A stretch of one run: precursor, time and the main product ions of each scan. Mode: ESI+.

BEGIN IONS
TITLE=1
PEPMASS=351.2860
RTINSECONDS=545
96.0953 10
98.8601 2
142.1221 8
213.0148 5
226.9523 7
238.9776 6
268.0597 6
328.7301 6
338.1096 4
340.3456 9
344.7253 6
346.9831 7
349.1329 11
349.1838 22
349.2482 7
349.2854 3
349.6910 4
351.2868 100
END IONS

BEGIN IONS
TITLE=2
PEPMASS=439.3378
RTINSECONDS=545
175.1120 16
190.0232 13
226.9551 18
248.1181 14
264.0569 27
268.9598 15
273.0454 15
274.9166 21
288.9511 14
328.9033 24
369.2622 16
371.1654 22
397.2207 13
400.1535 22
437.1863 22
437.2329 33
437.2987 21
439.3351 100
END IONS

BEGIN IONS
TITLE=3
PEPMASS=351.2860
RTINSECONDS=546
165.9154 1
178.1886 5
181.7771 6
218.1762 5
219.9019 6
225.2016 1
242.9819 8
269.0645 6
307.7569 7
314.9632 5
337.8025 12
349.1859 29
349.2746 7
351.2863 100
END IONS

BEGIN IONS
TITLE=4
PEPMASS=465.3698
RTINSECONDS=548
135.0052 13
166.1667 11
194.1276 15
232.8882 13
249.9997 9
327.1444 10
330.4030 9
401.3130 13
422.0148 10
429.3609 12
447.3993 10
459.7548 10
462.2589 9
463.1023 13
463.1879 14
463.2915 31
463.3293 10
465.3712 100
END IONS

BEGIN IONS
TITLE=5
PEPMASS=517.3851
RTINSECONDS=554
123.0290 27
135.0060 25
136.0014 21
141.1651 24
144.0791 29
159.1184 21
159.9681 22
233.1159 31
234.1259 42
314.9929 45
407.4684 28
425.0456 23
471.3619 22
472.8885 22
508.8462 23
514.0809 31
515.3505 35
517.3789 100
END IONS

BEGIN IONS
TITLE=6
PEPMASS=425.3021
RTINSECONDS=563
135.0028 73
157.1087 45
202.9920 66
249.0626 17
270.9708 16
309.1057 36
315.0440 44
341.1978 28
356.0352 56
358.9855 55
359.0307 70
378.3004 50
423.2383 100
END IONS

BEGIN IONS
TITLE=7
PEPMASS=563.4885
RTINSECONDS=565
127.1582 43
139.1529 37
163.1505 37
175.1324 66
186.0497 40
197.2268 39
234.1747 39
238.7931 38
255.2712 84
265.9719 41
279.1566 39
313.3102 78
314.3177 35
560.3241 45
560.3806 35
561.4004 100
561.4561 40
561.8610 39
END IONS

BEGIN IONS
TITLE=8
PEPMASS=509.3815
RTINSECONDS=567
123.1129 16
219.1527 15
223.2167 20
225.2224 18
236.2350 15
265.2809 15
315.0053 15
321.7240 22
327.2199 15
347.2353 16
383.1237 15
464.0620 16
490.4557 16
495.4890 16
507.1596 15
507.3168 46
507.8102 15
509.3782 100
END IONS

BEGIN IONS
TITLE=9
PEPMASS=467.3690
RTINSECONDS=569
128.9465 6
135.0032 8
211.2439 8
226.9493 7
243.1122 6
265.9549 6
332.9514 6
347.6807 8
354.0182 8
365.1513 9
411.1126 5
423.0296 5
438.2068 10
464.2939 5
465.1864 6
465.2422 6
465.3967 6
467.3705 100
END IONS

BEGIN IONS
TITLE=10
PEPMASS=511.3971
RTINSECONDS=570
134.9983 11
226.9516 9
243.1184 14
268.9568 8
270.9843 11
271.2300 10
309.9605 11
315.0071 15
316.0060 11
384.2195 12
409.3474 17
450.1780 11
477.7747 9
505.3598 12
507.8101 16
508.3455 8
509.3827 13
511.3925 100
END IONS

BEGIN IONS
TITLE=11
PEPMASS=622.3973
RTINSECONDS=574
135.0037 58
313.1714 46
314.8678 61
318.8853 47
362.9297 57
394.1449 53
397.8559 54
488.8774 57
529.0118 56
552.3065 62
584.8926 51
589.7690 55
597.7223 55
602.4661 44
619.4401 100
620.3146 100
620.4207 97
620.5268 53
END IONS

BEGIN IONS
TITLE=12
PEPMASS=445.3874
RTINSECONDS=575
115.0758 100
134.9982 59
141.1651 31
155.1788 27
174.0207 31
175.0304 30
254.0724 37
255.2679 60
256.2724 34
294.9361 31
309.9918 34
311.9256 31
313.2979 27
313.3245 33
427.3712 41
443.2118 26
443.2428 26
443.3316 34
END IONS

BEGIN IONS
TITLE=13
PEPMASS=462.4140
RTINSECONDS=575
96.0231 61
113.1322 68
115.0733 84
118.0882 64
132.9877 72
135.0028 80
180.0370 55
197.2294 61
256.2764 75
313.3006 100
317.1070 74
346.0384 72
396.9669 62
445.3807 80
458.4753 61
460.1729 64
460.2668 74
462.4087 59
END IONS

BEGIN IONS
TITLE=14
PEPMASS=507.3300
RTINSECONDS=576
134.9959 22
166.9192 22
381.2211 23
391.2222 25
401.0817 23
409.3547 25
433.2502 25
437.2549 40
438.2496 23
441.2949 21
445.3900 25
489.2928 28
505.1312 21
505.3160 25
505.3267 23
505.3444 33
505.3951 21
507.3241 100
END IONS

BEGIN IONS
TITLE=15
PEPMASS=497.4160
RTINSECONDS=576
134.9982 9
184.1866 13
212.8784 10
226.9515 19
269.9890 8
293.9935 9
301.2139 10
346.9794 10
362.9267 22
372.0863 9
431.1980 8
450.1777 9
467.6833 11
468.3593 8
494.9796 13
495.2899 9
495.8414 11
497.4160 100
END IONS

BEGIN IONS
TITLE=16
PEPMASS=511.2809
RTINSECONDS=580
133.0996 4
142.8446 6
142.8801 6
142.9388 100
252.1412 4
281.1625 6
304.9737 5
309.9852 4
310.9952 4
441.1031 4
441.1617 6
479.3074 5
508.4743 6
509.1926 4
509.2942 5
509.3203 6
509.4167 5
511.2826 23
END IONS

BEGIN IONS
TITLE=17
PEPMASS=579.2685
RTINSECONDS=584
121.1028 18
126.9564 12
135.0006 14
142.9406 32
164.9195 100
165.9163 14
183.8870 13
195.1357 14
210.9238 37
242.9199 12
262.0816 12
267.9492 14
270.9773 12
287.9745 12
309.9900 13
510.4238 11
576.6097 20
579.2703 42
END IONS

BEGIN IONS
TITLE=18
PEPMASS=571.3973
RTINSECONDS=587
135.0005 19
217.0834 22
226.9491 17
261.8076 17
328.2216 19
334.9807 20
403.1331 16
414.2782 18
421.2260 20
451.3651 16
455.4377 18
529.6664 20
550.7078 17
552.6431 18
569.2444 18
569.3113 83
569.5626 18
571.4000 100
END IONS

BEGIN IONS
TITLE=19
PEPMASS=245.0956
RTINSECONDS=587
114.8450 44
179.7941 6
243.0792 100
243.1788 84
END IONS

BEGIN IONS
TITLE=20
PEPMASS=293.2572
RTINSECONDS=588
83.9612 24
141.9870 36
142.1225 25
143.1266 42
151.9089 29
158.9627 46
160.1329 100
161.1363 40
162.1366 23
169.9518 30
194.0196 24
224.0294 32
226.9531 75
249.1320 32
250.1320 23
253.1503 24
273.2266 29
290.1537 27
END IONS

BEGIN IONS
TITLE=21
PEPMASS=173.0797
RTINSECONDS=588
96.0408 6
146.0954 7
148.9770 7
162.8330 10
173.0786 100
END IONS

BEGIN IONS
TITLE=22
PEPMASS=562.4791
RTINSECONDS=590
150.9855 42
173.0770 100
201.0686 50
226.9493 91
226.9786 47
270.9757 47
384.2352 48
392.8698 40
415.1905 42
430.9128 78
492.8699 56
497.3120 49
498.8933 42
540.6754 44
541.0271 48
559.5051 47
559.9712 47
562.4749 97
END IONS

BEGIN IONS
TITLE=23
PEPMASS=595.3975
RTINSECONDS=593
134.9950 19
151.1786 18
226.9491 19
269.1492 23
430.9075 20
456.9128 19
511.2829 100
512.4083 23
515.3002 17
551.9556 22
583.3675 22
591.4713 21
592.4010 21
592.8273 20
593.1763 18
593.3817 25
593.4534 18
593.7290 27
END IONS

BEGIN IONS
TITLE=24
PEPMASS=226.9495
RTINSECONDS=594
156.0753 53
158.9595 100
162.9930 40
168.8826 19
184.0922 22
194.1056 51
197.1059 56
198.1078 40
202.0236 18
225.1151 39
END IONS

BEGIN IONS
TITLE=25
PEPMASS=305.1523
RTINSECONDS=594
150.0064 14
156.8869 15
163.0286 13
190.9408 8
193.9753 12
219.0174 9
219.0380 5
260.0268 10
287.1611 6
291.0561 12
303.1141 15
303.1408 9
305.1547 100
END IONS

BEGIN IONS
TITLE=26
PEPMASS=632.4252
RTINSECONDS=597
115.1140 48
123.1174 63
135.0056 44
226.9533 81
281.9908 48
319.2375 49
362.9126 49
378.8858 48
425.0666 44
430.9150 93
495.9415 46
499.9102 52
580.8615 52
594.9668 59
600.9188 57
612.7293 57
614.2328 59
629.9836 100
END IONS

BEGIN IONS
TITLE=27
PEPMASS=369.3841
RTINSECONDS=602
135.1186 4
135.9272 5
188.0258 4
194.1166 4
203.7870 5
203.9092 4
205.8378 5
281.3226 5
283.1784 4
294.1780 4
295.1962 4
304.2510 4
316.9337 4
324.3248 14
325.3256 7
333.1257 4
347.2763 5
369.3836 100
END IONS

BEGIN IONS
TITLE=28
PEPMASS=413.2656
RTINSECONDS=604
102.0900 17
103.0394 24
141.1628 17
166.0923 17
189.0123 17
283.2990 18
301.1343 17
326.1661 24
359.2424 18
360.6848 17
371.1618 33
372.1641 17
373.1546 17
393.2919 18
399.2426 17
411.3386 22
411.4590 17
413.2643 100
END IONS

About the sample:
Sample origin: Homo sapiens
Acquired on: maXis
Preparation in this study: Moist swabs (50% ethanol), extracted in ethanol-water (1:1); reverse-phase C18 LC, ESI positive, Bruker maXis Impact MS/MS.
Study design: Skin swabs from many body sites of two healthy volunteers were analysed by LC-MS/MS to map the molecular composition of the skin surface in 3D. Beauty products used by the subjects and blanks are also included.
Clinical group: healthy
Extract: ethanol-water (1:1)
Material: skin swab
Method: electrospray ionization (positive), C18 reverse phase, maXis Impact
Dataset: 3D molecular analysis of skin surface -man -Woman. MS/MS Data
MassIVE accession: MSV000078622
